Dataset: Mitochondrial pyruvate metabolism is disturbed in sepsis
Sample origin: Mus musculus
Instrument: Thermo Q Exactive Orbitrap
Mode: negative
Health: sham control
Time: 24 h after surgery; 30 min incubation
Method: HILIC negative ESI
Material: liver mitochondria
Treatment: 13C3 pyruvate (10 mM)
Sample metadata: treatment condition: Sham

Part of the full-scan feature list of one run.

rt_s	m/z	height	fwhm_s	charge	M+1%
1647	419.290	1.2e6	29	1	27
1649	254.212	1.8e6	16	-	-
1649	313.248	1.1e6	16	-	-
1649	509.359	7.0e5	32	-	-
1649	331.237	6.2e5	15	-	-
1650	429.324	8.8e5	22	-	-
1650	328.247	1.1e6	25	-	-
1651	395.242	4.9e6	12	1	24
1651	278.183	1.1e6	13	-	-
1651	206.154	6.2e5	16	-	-
1651	287.221	7.6e5	18	-	-
1651	197.118	6.4e5	25	-	-
1651	283.190	5.3e5	15	-	-
1652	453.368	7.1e6	37	1	29
1652	501.321	6.5e5	14	1	38
1653	393.346	6.9e6	48	1	25
1653	193.123	2.0e6	17	-	-
1653	332.269	9.1e5	17	-	-
1653	531.332	6.5e5	13	-	-
1653	297.188	5.7e5	28	-	-
1653	362.243	4.7e5	13	-	-
1654	250.144	3.6e6	16	1	15
1654	451.280	6.3e5	34	-	-
1654	381.274	6.5e6	12	1	24
1654	309.253	4.9e6	15	1	19
1654	536.406	4.5e5	14	-	-
1655	393.226	1.1e6	11	-	-
1655	345.229	2.4e6	13	1	16
1656	348.216	1.7e6	13	1	20
1657	294.206	1.8e6	18	1	18
1657	397.269	9.1e5	72	-	-
1657	321.253	6.9e5	18	-	-
1658	316.247	1.2e6	17	-	-
1659	437.337	1.4e6	27	1	29
1659	357.310	6.8e5	15	-	-
1661	592.469	7.0e5	10	-	-
1661	422.293	4.7e5	17	-	-
1661	395.262	4.6e5	17	-	-
1662	364.208	1.1e6	13	1	24
1662	565.422	5.7e5	11	-	-
1663	394.258	1.9e6	18	-	-
1663	312.216	8.7e6	19	1	20
1663	242.212	4.9e5	10	-	-
1664	408.308	1.2e6	15	-	-
1664	339.235	8.8e5	15	-	-
1665	252.196	2.7e6	18	-	-
1665	421.269	6.0e5	34	-	-
1665	482.395	5.5e5	17	-	-
1665	272.222	1.4e6	30	-	-
1666	356.261	4.7e5	45	-	-
1666	285.125	2.4e6	11	1	18
1668	337.248	1.6e6	22	-	-
1668	172.134	1.4e6	17	-	-
1668	277.143	8.2e5	16	-	-
1669	256.227	1.0e6	23	-	-
1669	366.227	6.8e5	130	-	-
1670	208.097	9.3e5	16	-	-
1670	409.342	7.1e6	13	1	25
1670	192.139	2.1e6	20	-	-
1670	295.237	8.3e5	26	-	-
1670	532.375	4.8e5	16	-	-
1670	408.237	4.5e5	23	-	-
1674	103.040	7.4e6	152	-	-
1674	294.217	7.1e5	15	-	-
1674	288.217	6.8e5	20	-	-
1675	445.198	1.1e6	13	1	26
1675	437.301	8.9e5	58	1	29
1676	498.354	7.6e5	13	-	-
1676	395.363	5.8e5	18	-	-
1676	255.159	4.6e5	14	-	-
1677	294.242	1.3e6	14	-	-
1677	125.097	9.8e5	39	-	-
1677	375.276	5.2e6	18	1	21
1677	308.221	2.3e6	17	-	-
1677	457.279	1.1e6	12	1	28
1677	213.197	7.7e5	20	-	-
1678	171.139	4.0e6	18	-	-
1678	428.312	6.4e5	20	-	-
1679	313.237	6.7e5	17	-	-
1679	336.216	6.6e5	121	-	-
1680	481.327	9.8e5	33	1	30
1680	343.258	3.6e6	16	1	20
1680	323.232	2.9e6	14	1	17
1680	283.238	2.2e6	18	-	-
1680	396.274	1.7e6	28	-	-
1680	427.316	8.5e5	34	-	-
1680	309.225	4.7e5	14	-	-
1681	385.221	5.2e5	12	-	-
1681	413.300	2.1e6	88	-	-
1682	335.268	8.3e5	37	-	-
1682	339.299	3.3e6	21	1	22
1682	359.253	1.1e6	24	-	-
1682	401.328	8.8e5	20	-	-
1682	383.326	6.7e5	14	-	-
1683	357.237	3.3e6	16	-	-
1683	353.279	1.6e6	28	1	22
1683	263.212	1.5e6	14	1	19
1683	479.312	1.1e6	47	-	-
1685	285.206	1.5e6	13	-	-
1685	246.112	7.8e5	14	-	-
1685	249.149	2.0e6	11	1	20
1685	309.205	1.6e6	12	-	-
1685	360.237	1.3e6	22	-	-
1685	382.258	8.2e5	84	-	-
1686	358.240	6.4e5	16	-	-
1686	412.316	4.9e5	18	-	-
1686	281.222	9.0e6	14	-	-
1686	338.232	4.3e6	16	-	-
1686	320.221	1.7e6	37	1	23
1687	341.242	6.7e6	14	-	-
1687	325.211	1.2e6	16	-	-
1687	317.198	8.8e5	13	-	-
1687	291.159	7.1e5	17	-	-
1688	343.229	3.4e6	16	-	-
1688	400.269	4.9e5	28	-	-
1689	248.165	1.1e7	14	-	-
1689	139.076	3.0e6	15	-	-
1689	342.245	1.4e6	13	-	-
1689	262.180	1.1e6	21	-	-
1689	384.237	9.3e5	24	-	-
1689	414.368	7.3e5	16	-	-
1689	142.051	4.5e5	351	-	-
1689	299.232	4.8e6	16	-	-
1689	279.195	2.3e6	16	1	19
1689	509.359	9.1e5	17	1	37
1689	456.306	5.8e5	12	-	-
1690	318.182	2.9e6	14	-	-
1690	328.247	2.4e6	17	1	20
1690	320.179	9.7e5	14	-	-
1690	268.227	7.9e5	20	-	-
1690	385.232	5.6e5	15	-	-
1690	335.209	4.8e5	17	-	-
1690	373.232	4.7e5	15	-	-
1690	249.168	1.7e6	14	-	-
1691	284.213	6.2e5	17	-	-
1692	300.236	8.8e5	14	-	-
1692	383.289	5.5e5	36	-	-
1692	126.092	5.3e5	18	-	-
1692	256.191	4.6e5	23	-	-
1693	409.305	8.0e6	12	1	26
1693	330.227	3.1e6	19	1	20
1693	368.242	1.7e6	72	1	22
1693	511.375	8.2e5	21	1	36
1693	241.180	5.3e5	13	-	-
1693	320.198	3.6e6	20	1	17
1693	419.103	9.2e5	44	-	-
1693	316.211	4.8e5	22	-	-
1694	141.092	1.2e7	20	1	8
1694	337.236	4.7e5	13	-	-
1694	252.159	2.3e6	14	1	15
1694	427.280	2.2e6	18	-	-
1694	319.185	4.9e5	17	-	-
1695	498.288	3.0e6	11	1	28
1695	422.301	4.8e5	18	-	-
1695	405.259	4.7e5	34	-	-
1696	346.248	4.8e5	15	-	-
1696	386.253	6.0e5	24	-	-
1697	310.237	2.0e6	14	1	21
1697	279.206	2.0e6	16	1	20
1698	428.283	5.0e5	16	-	-
1699	469.327	8.4e5	14	-	-
1700	296.221	8.8e5	25	-	-
1700	463.316	1.4e6	18	-	-
1700	361.268	5.7e5	12	-	-
1701	264.196	2.3e6	18	-	-
1701	359.081	5.8e5	38	-	-
1701	94.981	5.6e5	125	-	-
1701	257.211	5.4e5	17	-	-
1701	313.077	1.5e6	13	-	-
1701	361.236	7.2e5	13	-	-
1701	251.152	6.5e5	14	-	-
1702	183.139	1.1e6	45	-	-
1704	371.253	3.1e6	28	1	21
1704	169.017	2.0e6	313	-	-
1704	371.326	3.9e6	21	-	-
1705	484.411	5.6e5	16	-	-
1705	292.190	5.2e5	20	-	-
1707	358.257	3.4e6	21	1	20
1707	185.154	3.1e6	19	1	12
1707	425.300	2.7e6	16	1	26
1707	222.149	9.7e5	18	-	-
1707	372.329	9.5e5	20	-	-
1708	351.263	9.6e6	15	1	22
1708	407.290	1.4e6	17	1	27
1709	128.108	1.8e6	18	-	-
1709	314.232	8.3e5	18	-	-
1709	392.362	5.9e5	14	-	-
1711	130.944	1.4e7	9	-	-
1711	387.240	5.6e5	20	-	-
1711	467.312	4.8e5	58	-	-
1712	328.239	1.2e6	13	-	-
1712	355.294	6.3e5	24	-	-
1712	453.295	5.9e5	37	-	-
1713	267.215	1.9e6	17	-	-
1713	302.232	1.1e6	17	-	-
1713	281.211	1.1e6	16	1	18
1713	326.242	4.9e5	14	-	-
1713	423.285	1.1e6	20	1	26
1714	393.274	1.5e6	16	-	-
1715	221.154	2.5e6	13	1	16
1715	363.263	1.2e6	15	-	-
1715	266.211	1.0e7	17	-	-
1715	234.157	6.4e5	14	-	-
1715	435.321	4.6e5	17	-	-
1716	451.316	8.4e5	29	1	24
1716	309.253	8.7e5	16	-	-
1716	304.185	4.7e5	15	-	-
1717	130.944	1.4e7	6	-	-
1717	233.154	3.9e6	14	-	-
1717	349.284	6.5e5	20	-	-
1717	346.200	2.7e6	15	1	21
1717	477.332	1.7e6	16	-	-
1717	370.277	8.1e5	25	-	-
1717	368.151	4.9e5	74	-	-
1718	411.285	2.0e6	66	-	-
1718	279.195	8.3e5	11	-	-
1718	533.432	4.6e5	13	-	-
1719	350.231	1.9e6	16	1	22
1719	302.187	1.3e6	17	-	-
1719	311.221	1.2e6	11	-	-
1719	417.310	4.7e5	12	-	-
1719	322.237	8.0e5	43	-	-
1719	352.211	5.2e5	18	-	-
1719	478.336	4.9e5	15	-	-
1720	401.300	5.8e5	17	-	-
1721	347.148	7.6e5	11	-	-
1722	269.211	1.7e6	31	1	18
1722	266.147	1.2e6	12	-	-
1722	96.960	5.7e5	15	-	-
1722	412.288	5.3e5	69	-	-
1723	429.296	1.3e6	23	1	24
1723	96.960	7.5e5	12	-	-
1723	354.262	1.6e6	24	-	-
1723	423.321	1.0e6	43	1	29
1723	265.139	1.0e6	9	-	-
1723	295.237	6.4e5	16	-	-
1724	299.232	3.0e6	16	1	15
1724	265.141	8.2e5	7	-	-
1724	368.326	4.6e5	14	-	-
1724	398.289	1.1e6	45	-	-
1724	415.316	1.1e6	31	1	23
1724	384.273	9.2e5	29	-	-
1724	408.274	4.9e5	16	-	-
1725	379.258	6.6e5	43	-	-
1726	197.154	4.4e6	17	1	13
1727	352.247	2.6e6	26	-	-
1727	265.154	8.5e5	11	-	-
1728	400.288	6.1e5	17	-	-
1728	457.327	5.3e5	13	-	-
1728	436.317	1.4e6	15	1	29
1728	444.306	9.9e5	20	-	-
1729	419.253	5.5e5	16	-	-
1730	262.180	1.1e6	16	1	19
1730	353.250	5.7e5	20	-	-
1730	384.285	5.3e5	24	-	-
1730	130.944	1.4e7	8	-	-
1730	267.195	1.8e6	12	-	-
1730	247.169	5.8e5	16	-	-
1730	480.343	5.6e5	16	-	-
1731	357.273	1.3e6	17	-	-
1731	254.248	5.5e5	13	-	-
1731	370.258	1.2e6	15	-	-
1731	439.353	5.1e5	28	-	-
1732	399.285	2.6e6	16	-	-
1732	361.211	5.0e5	14	-	-
1732	130.944	1.4e7	9	-	-
1732	393.346	6.6e6	18	1	24
1733	453.368	8.6e6	18	1	26
1735	297.151	1.4e7	13	1	17
1735	429.324	1.0e6	18	-	-
1738	338.268	6.2e5	68	-	-
1739	243.195	1.8e6	12	-	-
1739	392.242	8.8e5	14	-	-
1740	332.221	7.1e5	16	-	-
1740	497.322	4.6e5	21	-	-
1741	271.227	3.0e6	17	1	18
1741	346.258	1.0e6	22	1	18
1742	466.364	5.2e5	13	-	-
1743	437.337	1.4e6	14	1	25
1743	343.294	5.3e5	18	-	-
1743	295.226	4.2e6	12	1	16
1744	130.944	1.5e7	5	-	-
1744	310.176	3.7e6	2	-	-
1744	359.253	1.0e6	18	-	-
1745	311.269	9.9e5	18	-	-
1746	441.296	1.5e6	17	1	25
1746	433.306	1.9e6	13	1	26
1746	221.154	1.4e6	13	-	-
1746	200.173	8.9e5	12	-	-
1747	475.317	5.6e5	18	-	-
1747	466.336	4.8e5	15	-	-
1748	199.170	6.8e6	13	-	-
1748	347.232	5.0e5	17	-	-
1749	401.256	1.4e6	14	1	22
1749	336.252	1.2e6	55	-	-
1749	340.247	9.3e5	18	-	-
1749	493.327	5.3e5	21	-	-
1749	425.300	8.7e6	14	1	24
1749	465.332	1.6e6	16	-	-
1749	234.113	8.3e5	15	-	-
1750	258.206	5.1e5	16	-	-
1750	309.163	4.7e5	10	-	-
1751	367.295	5.0e5	39	-	-
1752	279.162	6.8e5	11	-	-
1753	400.305	4.8e5	32	-	-
1754	328.247	5.5e6	14	1	19
1754	284.222	4.4e6	16	-	-
1754	313.237	5.7e5	14	-	-
1754	278.222	7.3e5	14	-	-
1755	268.227	1.7e6	14	-	-
1755	247.169	1.2e6	16	-	-
1755	428.283	7.1e5	16	-	-
1755	488.348	6.0e5	16	-	-
1756	371.289	8.3e6	13	1	20
1756	330.227	1.5e6	18	-	-
1756	385.305	1.1e6	21	-	-
1756	285.225	7.9e5	14	-	-
1756	325.284	4.8e5	16	-	-
1757	403.235	4.9e5	15	-	-
1757	305.172	6.4e5	13	-	-
1758	427.280	3.0e6	14	-	-
1758	334.237	1.8e6	14	1	24
1758	505.256	5.3e5	13	-	-
1759	252.159	1.8e6	15	1	21
1759	366.282	4.7e5	37	-	-
1760	412.269	1.4e6	14	-	-
1761	312.170	5.1e6	6	-	-
1762	100.933	1.1e7	104	-	-
1762	365.279	2.0e6	35	-	-
1762	423.285	1.0e6	19	1	29
1762	447.321	7.2e5	14	-	-
1762	481.256	5.8e5	12	-	-
1763	319.226	1.7e6	14	1	20
1763	225.176	6.3e5	10	-	-
1765	270.206	1.2e6	25	-	-
1765	441.332	7.0e5	21	-	-
1765	183.139	4.6e5	20	-	-
1765	386.289	4.2e6	14	1	21
1765	293.211	1.3e6	11	1	21
1766	369.274	4.2e6	27	1	21
1766	491.348	5.6e5	45	-	-
1768	269.211	4.6e6	14	1	17
1768	451.305	5.2e5	14	-	-
1768	469.327	5.8e5	22	-	-
1769	199.170	1.0e7	13	1	13
1769	401.337	7.1e5	27	-	-
1769	297.242	2.5e6	16	1	21
1770	250.144	5.0e6	13	1	14
1770	357.273	3.8e6	14	-	-
1771	536.406	6.6e5	26	-	-
1772	441.251	1.5e7	11	1	20
1772	414.332	5.2e5	19	-	-
1772	211.153	9.9e5	18	-	-
1773	358.277	7.7e5	14	-	-
1773	337.284	1.4e6	17	-	-
1774	341.125	1.8e6	41	-	-
1774	595.288	1.1e6	12	1	31
1774	287.221	5.5e5	12	-	-
1774	321.241	5.0e5	17	-	-
1775	485.278	9.5e6	11	1	25
1775	449.301	2.0e6	14	1	26
1775	430.327	1.1e6	33	-	-
1775	366.263	7.7e5	22	-	-
1775	451.353	6.0e5	28	-	-
1775	578.490	5.5e5	90	-	-
1776	213.185	2.2e6	16	-	-
1776	320.305	1.2e6	16	-	-
1776	257.211	5.1e5	16	-	-
1776	359.253	6.6e5	17	-	-
1777	295.201	1.6e6	21	1	21
1777	380.326	4.9e5	16	-	-
1778	529.304	4.2e6	12	1	27
1778	237.185	1.9e6	12	-	-
1778	544.267	1.9e6	13	1	31
1780	421.305	9.6e5	64	1	27
1780	99.009	7.4e5	5	-	-
1780	421.378	5.4e5	22	-	-
1781	507.272	1.1e7	12	1	25
1781	272.222	2.9e6	13	1	15
1781	573.331	2.6e6	10	1	27
1781	352.247	1.7e6	14	1	22
1781	531.272	1.3e6	13	-	-
1781	324.252	1.0e6	17	1	23
1781	479.384	6.4e5	16	-	-
1781	555.273	1.5e7	12	1	28
1782	340.247	1.6e6	14	-	-
1782	568.268	1.5e6	14	1	30
1782	466.364	4.8e5	13	-	-
1782	362.252	2.1e6	18	1	21
1782	617.357	1.2e6	11	1	31
1782	439.316	9.8e5	39	-	-
1783	168.175	7.2e5	15	-	-
1784	432.220	3.7e6	11	1	26
1784	269.186	4.9e5	13	-	-
1784	205.159	5.2e6	14	-	-
1784	379.294	9.0e5	17	-	-
1784	661.383	8.4e5	11	1	31
1784	262.180	7.2e5	18	-	-
1784	455.263	6.2e5	11	-	-
1784	479.264	5.7e5	12	-	-
